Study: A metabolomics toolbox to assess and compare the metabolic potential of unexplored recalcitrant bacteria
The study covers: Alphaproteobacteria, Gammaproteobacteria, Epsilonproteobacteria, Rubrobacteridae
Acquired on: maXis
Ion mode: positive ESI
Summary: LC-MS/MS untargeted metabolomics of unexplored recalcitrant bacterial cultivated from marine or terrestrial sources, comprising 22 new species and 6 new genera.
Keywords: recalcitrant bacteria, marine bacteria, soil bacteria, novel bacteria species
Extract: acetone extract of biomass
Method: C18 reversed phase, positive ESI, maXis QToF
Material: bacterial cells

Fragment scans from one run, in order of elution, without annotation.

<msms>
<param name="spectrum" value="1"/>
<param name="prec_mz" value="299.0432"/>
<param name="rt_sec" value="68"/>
<mz>299.044 239.106 261.087</mz>
<intensity>100 4 2</intensity>
</msms>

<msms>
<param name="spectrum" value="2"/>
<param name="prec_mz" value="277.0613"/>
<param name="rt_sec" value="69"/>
<mz>277.062 261.087</mz>
<intensity>100 4</intensity>
</msms>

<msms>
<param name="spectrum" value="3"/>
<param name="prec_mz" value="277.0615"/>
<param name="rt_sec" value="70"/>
<mz>277.062 261.088</mz>
<intensity>100 4</intensity>
</msms>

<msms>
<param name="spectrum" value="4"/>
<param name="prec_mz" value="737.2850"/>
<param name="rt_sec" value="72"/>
<mz>261.088 499.187 262.091 239.106 263.085 157.134</mz>
<intensity>100 15 10 6 4 3</intensity>
</msms>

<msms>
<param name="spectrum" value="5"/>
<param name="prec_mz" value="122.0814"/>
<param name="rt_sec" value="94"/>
<mz>80.049 78.034 78.984 106.029</mz>
<intensity>100 38 34 18</intensity>
</msms>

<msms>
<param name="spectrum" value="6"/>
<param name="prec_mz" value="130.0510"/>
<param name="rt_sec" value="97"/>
<mz>84.044 86.096 130.050 84.081</mz>
<intensity>100 28 13 4</intensity>
</msms>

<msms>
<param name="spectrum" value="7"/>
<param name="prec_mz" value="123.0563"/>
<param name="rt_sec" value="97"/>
<mz>123.055 80.049 78.034</mz>
<intensity>100 32 14</intensity>
</msms>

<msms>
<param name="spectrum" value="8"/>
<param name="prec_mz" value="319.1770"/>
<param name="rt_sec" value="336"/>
<mz>319.177 235.119 110.071 194.129 301.166</mz>
<intensity>100 21 21 7 5</intensity>
</msms>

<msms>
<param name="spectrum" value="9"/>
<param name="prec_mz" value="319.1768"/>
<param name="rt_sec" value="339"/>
<mz>319.177 110.071 235.118 70.065 194.129 301.166</mz>
<intensity>100 17 17 8 5 5</intensity>
</msms>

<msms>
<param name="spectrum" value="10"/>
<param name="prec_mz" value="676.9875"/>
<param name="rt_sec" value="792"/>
<mz>348.991 350.988 352.985 272.982 349.995 274.979 351.990</mz>
<intensity>100 94 17 17 11 9 8</intensity>
</msms>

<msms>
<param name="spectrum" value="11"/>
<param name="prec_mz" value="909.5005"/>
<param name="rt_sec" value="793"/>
<mz>909.504</mz>
<intensity>100</intensity>
</msms>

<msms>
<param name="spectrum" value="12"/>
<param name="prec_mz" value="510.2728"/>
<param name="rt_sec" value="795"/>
<mz>510.272 215.128 199.134 182.054</mz>
<intensity>100 14 5 3</intensity>
</msms>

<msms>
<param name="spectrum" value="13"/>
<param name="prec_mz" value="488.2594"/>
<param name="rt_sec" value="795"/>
<mz>488.260 215.128 121.076 303.180</mz>
<intensity>100 35 8 4</intensity>
</msms>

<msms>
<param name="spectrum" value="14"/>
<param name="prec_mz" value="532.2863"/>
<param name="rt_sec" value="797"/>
<mz>532.285 215.128 216.132 199.132</mz>
<intensity>100 18 6 4</intensity>
</msms>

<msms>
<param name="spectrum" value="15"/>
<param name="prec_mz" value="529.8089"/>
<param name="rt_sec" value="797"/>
<mz>215.128 171.101 199.133 295.164 512.285</mz>
<intensity>100 18 13 10 9</intensity>
</msms>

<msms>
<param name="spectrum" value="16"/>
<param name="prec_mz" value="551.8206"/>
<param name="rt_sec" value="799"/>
<mz>215.128 216.130 199.132 490.279</mz>
<intensity>100 12 11 11</intensity>
</msms>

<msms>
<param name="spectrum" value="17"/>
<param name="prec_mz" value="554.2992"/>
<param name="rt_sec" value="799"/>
<mz>554.298 215.128 199.134 216.133</mz>
<intensity>100 24 5 4</intensity>
</msms>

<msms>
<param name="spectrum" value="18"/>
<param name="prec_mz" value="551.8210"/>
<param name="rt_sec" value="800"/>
<mz>215.128 125.096 216.131 171.102 490.278 197.117</mz>
<intensity>100 12 10 8 8 8</intensity>
</msms>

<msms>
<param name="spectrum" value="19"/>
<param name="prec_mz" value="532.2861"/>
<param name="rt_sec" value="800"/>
<mz>532.285 215.128 121.076 199.133 125.096</mz>
<intensity>100 48 8 5 5</intensity>
</msms>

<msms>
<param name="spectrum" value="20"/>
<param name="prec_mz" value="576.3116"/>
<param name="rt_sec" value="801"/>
<mz>576.310 215.128 199.133 216.131</mz>
<intensity>100 30 7 5</intensity>
</msms>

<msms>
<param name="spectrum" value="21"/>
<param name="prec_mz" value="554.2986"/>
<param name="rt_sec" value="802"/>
<mz>554.298 215.128 121.076 125.097 199.134</mz>
<intensity>100 36 10 5 5</intensity>
</msms>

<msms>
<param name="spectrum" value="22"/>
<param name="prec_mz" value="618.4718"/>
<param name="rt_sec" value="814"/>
<mz>352.252 334.242 227.927 600.467 245.938 212.916 228.909 290.929 618.477 81.070</mz>
<intensity>100 74 57 46 43 40 36 30 29 29</intensity>
</msms>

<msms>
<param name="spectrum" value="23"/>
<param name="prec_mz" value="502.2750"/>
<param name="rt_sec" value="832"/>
<mz>502.275 199.133 215.127 133.086 109.102</mz>
<intensity>100 22 9 5 5</intensity>
</msms>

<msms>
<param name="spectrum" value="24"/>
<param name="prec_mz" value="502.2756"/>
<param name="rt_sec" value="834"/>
<mz>502.275 199.133 215.128 200.137</mz>
<intensity>100 36 19 5</intensity>
</msms>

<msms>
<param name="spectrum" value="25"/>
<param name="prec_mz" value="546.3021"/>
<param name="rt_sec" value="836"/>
<mz>546.302 199.133 215.128 200.137</mz>
<intensity>100 34 13 5</intensity>
</msms>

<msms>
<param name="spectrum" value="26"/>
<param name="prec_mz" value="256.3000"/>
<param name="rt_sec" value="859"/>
<mz>256.300 254.268 240.269</mz>
<intensity>100 33 5</intensity>
</msms>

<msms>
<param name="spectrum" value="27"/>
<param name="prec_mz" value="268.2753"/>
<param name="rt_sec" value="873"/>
<mz>268.275 100.087</mz>
<intensity>100 4</intensity>
</msms>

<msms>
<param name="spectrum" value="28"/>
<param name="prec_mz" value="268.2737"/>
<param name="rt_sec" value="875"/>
<mz>268.275 266.248 100.087</mz>
<intensity>100 5 5</intensity>
</msms>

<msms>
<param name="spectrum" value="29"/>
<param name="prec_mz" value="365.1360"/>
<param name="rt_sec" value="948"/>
<mz>365.137 243.099</mz>
<intensity>100 10</intensity>
</msms>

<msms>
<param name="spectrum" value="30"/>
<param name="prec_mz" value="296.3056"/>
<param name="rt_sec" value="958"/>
<mz>296.307 100.086</mz>
<intensity>100 5</intensity>
</msms>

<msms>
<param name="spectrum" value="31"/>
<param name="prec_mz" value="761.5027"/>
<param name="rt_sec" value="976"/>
<mz>761.502 521.457 301.141 240.099 522.459 759.482</mz>
<intensity>100 12 7 6 4 4</intensity>
</msms>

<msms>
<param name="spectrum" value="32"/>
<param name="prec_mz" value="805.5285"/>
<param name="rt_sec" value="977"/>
<mz>805.527 115.087 70.065 206.050</mz>
<intensity>100 24 15 5</intensity>
</msms>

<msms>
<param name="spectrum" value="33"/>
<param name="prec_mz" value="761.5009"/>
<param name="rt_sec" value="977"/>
<mz>761.502 521.456 240.099 301.141 522.461 307.262</mz>
<intensity>100 7 5 5 3 3</intensity>
</msms>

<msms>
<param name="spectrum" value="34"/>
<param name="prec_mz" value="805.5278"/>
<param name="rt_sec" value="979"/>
<mz>805.528 115.087 70.065 223.075 547.354</mz>
<intensity>100 18 11 4 3</intensity>
</msms>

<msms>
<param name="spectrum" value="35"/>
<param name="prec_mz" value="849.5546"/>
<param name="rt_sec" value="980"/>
<mz>849.555 847.535</mz>
<intensity>100 3</intensity>
</msms>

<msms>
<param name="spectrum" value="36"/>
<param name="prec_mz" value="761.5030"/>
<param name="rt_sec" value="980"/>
<mz>761.502 521.458 522.461 240.100 182.058 307.264</mz>
<intensity>100 13 8 5 5 5</intensity>
</msms>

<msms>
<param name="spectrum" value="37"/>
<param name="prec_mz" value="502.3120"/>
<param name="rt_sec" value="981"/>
<mz>502.310 307.262 500.296 500.797</mz>
<intensity>100 9 7 5</intensity>
</msms>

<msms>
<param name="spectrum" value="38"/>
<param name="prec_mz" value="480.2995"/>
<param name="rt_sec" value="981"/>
<mz>480.298 478.282 478.786 307.264</mz>
<intensity>100 12 7 6</intensity>
</msms>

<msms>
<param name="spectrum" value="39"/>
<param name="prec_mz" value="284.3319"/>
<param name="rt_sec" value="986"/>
<mz>284.331 282.315</mz>
<intensity>100 4</intensity>
</msms>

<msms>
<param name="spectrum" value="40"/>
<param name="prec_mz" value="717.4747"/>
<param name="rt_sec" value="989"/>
<mz>717.476 715.454 650.441</mz>
<intensity>100 3 2</intensity>
</msms>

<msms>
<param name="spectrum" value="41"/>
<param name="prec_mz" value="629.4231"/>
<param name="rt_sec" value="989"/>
<mz>629.424 294.240 610.448 374.234 611.452 356.224 530.488</mz>
<intensity>100 20 17 11 8 6 4</intensity>
</msms>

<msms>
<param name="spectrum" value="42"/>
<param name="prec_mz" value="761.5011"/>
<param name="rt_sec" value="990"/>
<mz>761.500 521.456 307.263 240.100 522.457 182.058</mz>
<intensity>100 5 3 3 2 2</intensity>
</msms>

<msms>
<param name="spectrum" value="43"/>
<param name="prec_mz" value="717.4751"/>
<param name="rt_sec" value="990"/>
<mz>717.475 307.262</mz>
<intensity>100 4</intensity>
</msms>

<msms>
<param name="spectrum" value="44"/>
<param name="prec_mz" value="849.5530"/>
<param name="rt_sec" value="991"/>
<mz>849.553</mz>
<intensity>100</intensity>
</msms>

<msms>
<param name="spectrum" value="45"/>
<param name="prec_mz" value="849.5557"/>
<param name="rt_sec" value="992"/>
<mz>849.554</mz>
<intensity>100</intensity>
</msms>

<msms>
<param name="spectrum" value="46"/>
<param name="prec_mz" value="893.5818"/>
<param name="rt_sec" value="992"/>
<mz>893.580 372.275</mz>
<intensity>100 3</intensity>
</msms>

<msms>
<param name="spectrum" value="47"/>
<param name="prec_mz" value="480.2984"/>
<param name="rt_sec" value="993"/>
<mz>480.298 478.282 478.784 307.264 95.086</mz>
<intensity>100 11 6 4 4</intensity>
</msms>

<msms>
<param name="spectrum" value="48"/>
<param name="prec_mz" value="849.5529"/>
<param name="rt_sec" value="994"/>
<mz>849.553 372.276 307.265</mz>
<intensity>100 2 2</intensity>
</msms>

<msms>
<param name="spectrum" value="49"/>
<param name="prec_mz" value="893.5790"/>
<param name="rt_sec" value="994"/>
<mz>893.580</mz>
<intensity>100</intensity>
</msms>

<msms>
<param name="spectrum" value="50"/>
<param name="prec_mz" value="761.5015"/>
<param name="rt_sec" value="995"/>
<mz>761.502 521.456 307.264 522.459 240.099</mz>
<intensity>100 3 3 1 1</intensity>
</msms>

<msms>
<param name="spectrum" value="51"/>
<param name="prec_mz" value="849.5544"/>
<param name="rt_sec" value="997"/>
<mz>849.553 551.303 307.265</mz>
<intensity>100 1 1</intensity>
</msms>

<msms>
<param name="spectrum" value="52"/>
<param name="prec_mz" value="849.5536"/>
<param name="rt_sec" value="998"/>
<mz>849.554 307.263 551.306 284.065</mz>
<intensity>100 2 1 1</intensity>
</msms>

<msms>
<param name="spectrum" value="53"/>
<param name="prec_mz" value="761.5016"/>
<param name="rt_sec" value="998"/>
<mz>761.502 521.456 307.264 522.461 240.099 182.058</mz>
<intensity>100 5 4 2 2 1</intensity>
</msms>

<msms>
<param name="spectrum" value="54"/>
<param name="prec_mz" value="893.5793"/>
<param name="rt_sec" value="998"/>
<mz>893.581 595.327</mz>
<intensity>100 2</intensity>
</msms>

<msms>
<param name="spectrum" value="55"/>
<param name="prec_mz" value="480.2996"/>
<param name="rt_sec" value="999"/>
<mz>480.298 307.264 95.086 81.069 89.060 109.101</mz>
<intensity>100 6 3 2 2 2</intensity>
</msms>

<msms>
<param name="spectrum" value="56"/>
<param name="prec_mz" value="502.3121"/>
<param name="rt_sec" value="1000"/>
<mz>502.311 307.264 308.267 81.070 67.055 95.086 89.060</mz>
<intensity>100 7 2 2 2 2 2</intensity>
</msms>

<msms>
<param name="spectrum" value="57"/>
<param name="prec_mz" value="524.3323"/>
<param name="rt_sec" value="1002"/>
<mz>299.258 128.108 227.201 307.263 466.292 70.065 448.282 300.261</mz>
<intensity>100 68 50 45 42 39 33 29</intensity>
</msms>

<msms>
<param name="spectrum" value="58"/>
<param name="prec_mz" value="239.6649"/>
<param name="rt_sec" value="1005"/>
<mz>218.136 225.146 165.105 230.096 167.073 105.058</mz>
<intensity>100 68 21 19 17 9</intensity>
</msms>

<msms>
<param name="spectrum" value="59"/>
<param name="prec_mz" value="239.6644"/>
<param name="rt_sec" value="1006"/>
<mz>218.135 225.145 165.105 167.073 230.097 226.150 173.073 154.112 105.056 174.079</mz>
<intensity>100 79 30 20 17 14 11 11 10 10</intensity>
</msms>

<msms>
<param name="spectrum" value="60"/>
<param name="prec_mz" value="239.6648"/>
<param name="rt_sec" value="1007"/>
<mz>218.135 225.145 165.105 167.073 230.097 154.112 143.073</mz>
<intensity>100 67 34 14 11 11 9</intensity>
</msms>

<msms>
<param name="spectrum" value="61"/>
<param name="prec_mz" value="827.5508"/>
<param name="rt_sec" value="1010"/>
<mz>702.539 827.554 703.541 444.320 704.546 148.004 115.087 70.064 809.540 323.259</mz>
<intensity>100 45 39 12 12 8 6 5 5 5</intensity>
</msms>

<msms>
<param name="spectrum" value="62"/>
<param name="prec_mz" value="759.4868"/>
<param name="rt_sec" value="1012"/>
<mz>759.487 521.456 240.099 182.058 522.460</mz>
<intensity>100 14 9 4 4</intensity>
</msms>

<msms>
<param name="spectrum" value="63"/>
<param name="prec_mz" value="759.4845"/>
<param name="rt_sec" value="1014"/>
<mz>759.486 521.457 522.459 240.099</mz>
<intensity>100 12 7 6</intensity>
</msms>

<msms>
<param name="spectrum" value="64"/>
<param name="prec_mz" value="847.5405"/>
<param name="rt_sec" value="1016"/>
<mz>847.539 169.986</mz>
<intensity>100 5</intensity>
</msms>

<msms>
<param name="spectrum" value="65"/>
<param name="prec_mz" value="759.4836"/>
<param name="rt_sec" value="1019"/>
<mz>759.486 521.456 240.101 182.058 522.460</mz>
<intensity>100 12 5 4 3</intensity>
</msms>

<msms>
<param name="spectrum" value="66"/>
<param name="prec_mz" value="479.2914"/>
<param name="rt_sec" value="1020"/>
<mz>479.290 478.321</mz>
<intensity>100 7</intensity>
</msms>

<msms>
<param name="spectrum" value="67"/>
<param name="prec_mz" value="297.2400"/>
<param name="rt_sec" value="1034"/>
<mz>297.240 74.096</mz>
<intensity>100 7</intensity>
</msms>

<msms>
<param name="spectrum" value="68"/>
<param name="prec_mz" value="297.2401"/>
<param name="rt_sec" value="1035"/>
<mz>297.240 74.096</mz>
<intensity>100 4</intensity>
</msms>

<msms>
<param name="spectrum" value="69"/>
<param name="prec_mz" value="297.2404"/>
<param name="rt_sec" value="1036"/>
<mz>297.241 74.096</mz>
<intensity>100 4</intensity>
</msms>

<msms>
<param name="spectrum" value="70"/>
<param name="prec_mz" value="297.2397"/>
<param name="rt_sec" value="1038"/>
<mz>297.241 74.096 295.264</mz>
<intensity>100 3 3</intensity>
</msms>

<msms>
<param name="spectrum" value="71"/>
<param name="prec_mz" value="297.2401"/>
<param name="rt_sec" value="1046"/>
<mz>297.241 74.097 295.263</mz>
<intensity>100 5 4</intensity>
</msms>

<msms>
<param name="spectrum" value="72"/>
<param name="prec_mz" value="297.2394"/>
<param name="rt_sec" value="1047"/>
<mz>297.241 74.096 295.264</mz>
<intensity>100 4 4</intensity>
</msms>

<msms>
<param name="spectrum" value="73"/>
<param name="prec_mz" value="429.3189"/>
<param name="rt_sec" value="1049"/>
<mz>429.319 311.295 312.298</mz>
<intensity>100 48 10</intensity>
</msms>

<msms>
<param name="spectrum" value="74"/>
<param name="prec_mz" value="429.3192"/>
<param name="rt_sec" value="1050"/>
<mz>429.319 311.295 312.299</mz>
<intensity>100 38 9</intensity>
</msms>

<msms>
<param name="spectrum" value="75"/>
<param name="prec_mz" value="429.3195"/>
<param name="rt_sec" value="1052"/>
<mz>429.320 311.296 312.299 158.965</mz>
<intensity>100 40 6 3</intensity>
</msms>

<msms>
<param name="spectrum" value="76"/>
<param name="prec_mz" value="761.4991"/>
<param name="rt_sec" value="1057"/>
<mz>761.502 521.458 759.484 522.459 240.100</mz>
<intensity>100 7 7 5 5</intensity>
</msms>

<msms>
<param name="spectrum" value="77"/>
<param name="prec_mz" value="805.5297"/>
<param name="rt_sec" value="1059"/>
<mz>805.527 115.087 70.065 223.075</mz>
<intensity>100 18 10 2</intensity>
</msms>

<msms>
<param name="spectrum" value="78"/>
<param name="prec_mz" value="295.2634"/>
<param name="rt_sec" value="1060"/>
<mz>295.264 139.076 97.029</mz>
<intensity>100 3 3</intensity>
</msms>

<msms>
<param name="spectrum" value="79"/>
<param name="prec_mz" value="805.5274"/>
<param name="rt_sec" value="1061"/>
<mz>805.527 115.087 70.065 547.352 223.075</mz>
<intensity>100 6 4 2 1</intensity>
</msms>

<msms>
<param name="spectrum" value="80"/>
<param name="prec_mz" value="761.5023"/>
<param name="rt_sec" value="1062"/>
<mz>761.500 521.455 240.099</mz>
<intensity>100 2 1</intensity>
</msms>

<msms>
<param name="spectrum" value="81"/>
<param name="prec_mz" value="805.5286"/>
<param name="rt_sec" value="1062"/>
<mz>805.527 115.086 70.065</mz>
<intensity>100 4 2</intensity>
</msms>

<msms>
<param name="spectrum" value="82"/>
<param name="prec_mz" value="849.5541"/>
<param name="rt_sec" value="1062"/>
<mz>849.553</mz>
<intensity>100</intensity>
</msms>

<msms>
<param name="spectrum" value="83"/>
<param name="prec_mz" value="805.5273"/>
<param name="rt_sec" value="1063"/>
<mz>805.529 115.087 70.065 547.351</mz>
<intensity>100 3 2 1</intensity>
</msms>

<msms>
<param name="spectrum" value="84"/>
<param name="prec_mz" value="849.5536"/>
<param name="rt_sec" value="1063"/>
<mz>849.554</mz>
<intensity>100</intensity>
</msms>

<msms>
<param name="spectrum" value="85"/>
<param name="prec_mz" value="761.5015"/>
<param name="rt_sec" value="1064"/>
<mz>761.502 521.458 240.101 182.059 522.458</mz>
<intensity>100 2 2 1 1</intensity>
</msms>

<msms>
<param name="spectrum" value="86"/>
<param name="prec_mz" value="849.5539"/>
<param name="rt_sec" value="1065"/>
<mz>849.553</mz>
<intensity>100</intensity>
</msms>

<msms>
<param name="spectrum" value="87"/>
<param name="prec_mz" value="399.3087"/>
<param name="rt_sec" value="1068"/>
<mz>399.309 311.295</mz>
<intensity>100 10</intensity>
</msms>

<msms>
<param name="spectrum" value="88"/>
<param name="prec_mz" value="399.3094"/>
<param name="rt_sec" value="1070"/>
<mz>399.309 311.294 331.223</mz>
<intensity>100 11 5</intensity>
</msms>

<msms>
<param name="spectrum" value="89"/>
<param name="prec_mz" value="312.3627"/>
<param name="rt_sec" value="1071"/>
<mz>312.363 311.257 312.259</mz>
<intensity>100 41 8</intensity>
</msms>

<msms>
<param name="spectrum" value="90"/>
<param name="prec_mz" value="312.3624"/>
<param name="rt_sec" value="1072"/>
<mz>312.363 60.080</mz>
<intensity>100 2</intensity>
</msms>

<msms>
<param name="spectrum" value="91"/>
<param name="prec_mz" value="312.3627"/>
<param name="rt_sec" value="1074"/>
<mz>312.363 311.256 312.261</mz>
<intensity>100 13 3</intensity>
</msms>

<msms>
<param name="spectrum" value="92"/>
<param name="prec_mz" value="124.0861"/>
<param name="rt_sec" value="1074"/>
<mz>124.087 122.096 108.044 80.049</mz>
<intensity>100 30 7 5</intensity>
</msms>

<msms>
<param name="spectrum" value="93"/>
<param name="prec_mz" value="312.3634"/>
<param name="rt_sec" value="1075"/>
<mz>312.363 60.080</mz>
<intensity>100 2</intensity>
</msms>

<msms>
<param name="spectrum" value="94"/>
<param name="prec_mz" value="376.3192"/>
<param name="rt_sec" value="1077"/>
<mz>376.319 210.129 287.154 194.097 374.304</mz>
<intensity>100 6 6 4 4</intensity>
</msms>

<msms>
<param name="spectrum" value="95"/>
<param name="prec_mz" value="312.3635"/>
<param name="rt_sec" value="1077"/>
<mz>312.362 60.081</mz>
<intensity>100 2</intensity>
</msms>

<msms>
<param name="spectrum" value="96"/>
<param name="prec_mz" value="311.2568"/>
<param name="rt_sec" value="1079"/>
<mz>311.256 60.081 309.279</mz>
<intensity>100 6 5</intensity>
</msms>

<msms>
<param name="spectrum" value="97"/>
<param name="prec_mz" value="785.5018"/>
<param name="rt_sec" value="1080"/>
<mz>785.502 650.440</mz>
<intensity>100 3</intensity>
</msms>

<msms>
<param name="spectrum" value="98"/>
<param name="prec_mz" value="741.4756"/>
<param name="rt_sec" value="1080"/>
<mz>741.475 658.438</mz>
<intensity>100 3</intensity>
</msms>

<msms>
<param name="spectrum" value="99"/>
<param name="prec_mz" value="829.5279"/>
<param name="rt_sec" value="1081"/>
<mz>829.529</mz>
<intensity>100</intensity>
</msms>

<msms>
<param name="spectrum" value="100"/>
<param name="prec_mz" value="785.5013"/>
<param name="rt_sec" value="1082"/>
<mz>785.502</mz>
<intensity>100</intensity>
</msms>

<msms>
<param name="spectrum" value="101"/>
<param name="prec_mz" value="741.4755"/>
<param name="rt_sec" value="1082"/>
<mz>741.476 658.437</mz>
<intensity>100 3</intensity>
</msms>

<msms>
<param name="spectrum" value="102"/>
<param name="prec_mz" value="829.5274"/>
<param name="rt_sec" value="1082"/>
<mz>829.528</mz>
<intensity>100</intensity>
</msms>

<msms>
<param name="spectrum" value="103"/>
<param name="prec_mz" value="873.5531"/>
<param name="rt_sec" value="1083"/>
<mz>873.553</mz>
<intensity>100</intensity>
</msms>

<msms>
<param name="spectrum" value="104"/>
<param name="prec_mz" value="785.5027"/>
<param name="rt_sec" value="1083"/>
<mz>785.502</mz>
<intensity>100</intensity>
</msms>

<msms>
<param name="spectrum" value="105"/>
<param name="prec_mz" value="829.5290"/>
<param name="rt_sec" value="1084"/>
<mz>829.528</mz>
<intensity>100</intensity>
</msms>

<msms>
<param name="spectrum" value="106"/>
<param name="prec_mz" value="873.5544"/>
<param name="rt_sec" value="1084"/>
<mz>873.554</mz>
<intensity>100</intensity>
</msms>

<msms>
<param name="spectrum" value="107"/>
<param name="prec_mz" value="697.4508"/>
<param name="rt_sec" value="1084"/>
<mz>697.450 658.439</mz>
<intensity>100 4</intensity>
</msms>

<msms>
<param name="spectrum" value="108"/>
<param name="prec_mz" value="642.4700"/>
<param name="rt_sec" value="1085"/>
<mz>642.473 624.464 374.235 308.257 625.467 306.241 356.224 640.458 622.448 339.196</mz>
<intensity>100 79 68 67 32 27 24 18 17 16</intensity>
</msms>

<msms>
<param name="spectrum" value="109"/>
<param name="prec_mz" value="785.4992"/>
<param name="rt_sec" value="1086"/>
<mz>785.502 650.442</mz>
<intensity>100 3</intensity>
</msms>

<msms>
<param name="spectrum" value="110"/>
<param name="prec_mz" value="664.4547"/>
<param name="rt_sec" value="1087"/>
<mz>664.456 662.438 521.457 522.459 396.215 523.463</mz>
<intensity>100 22 15 8 4 4</intensity>
</msms>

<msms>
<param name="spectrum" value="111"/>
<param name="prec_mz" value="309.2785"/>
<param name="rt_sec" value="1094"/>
<mz>309.279</mz>
<intensity>100</intensity>
</msms>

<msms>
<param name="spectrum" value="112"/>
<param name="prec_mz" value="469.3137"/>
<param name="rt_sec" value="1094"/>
<mz>469.314 467.292 467.793</mz>
<intensity>100 22 15</intensity>
</msms>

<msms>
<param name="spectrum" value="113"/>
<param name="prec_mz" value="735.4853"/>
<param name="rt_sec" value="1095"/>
<mz>735.486 305.247 665.457</mz>
<intensity>100 10 4</intensity>
</msms>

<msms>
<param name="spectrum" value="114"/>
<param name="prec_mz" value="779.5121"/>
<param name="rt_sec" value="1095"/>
<mz>779.512 305.248 724.492</mz>
<intensity>100 7 3</intensity>
</msms>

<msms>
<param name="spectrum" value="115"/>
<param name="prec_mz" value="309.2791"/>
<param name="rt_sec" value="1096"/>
<mz>309.279 97.029 67.054</mz>
<intensity>100 3 3</intensity>
</msms>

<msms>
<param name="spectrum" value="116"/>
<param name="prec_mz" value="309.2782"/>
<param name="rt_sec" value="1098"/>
<mz>309.279 69.033 95.086</mz>
<intensity>100 4 3</intensity>
</msms>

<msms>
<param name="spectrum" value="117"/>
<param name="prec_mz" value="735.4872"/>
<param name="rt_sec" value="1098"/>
<mz>735.485 374.303 305.248 665.461</mz>
<intensity>100 10 8 4</intensity>
</msms>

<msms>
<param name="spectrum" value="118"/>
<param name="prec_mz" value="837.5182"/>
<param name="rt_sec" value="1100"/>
<mz>695.382 679.387 696.385 680.391 287.148 331.173 837.518 257.137 697.388 681.390</mz>
<intensity>100 90 30 27 12 11 10 9 9 8</intensity>
</msms>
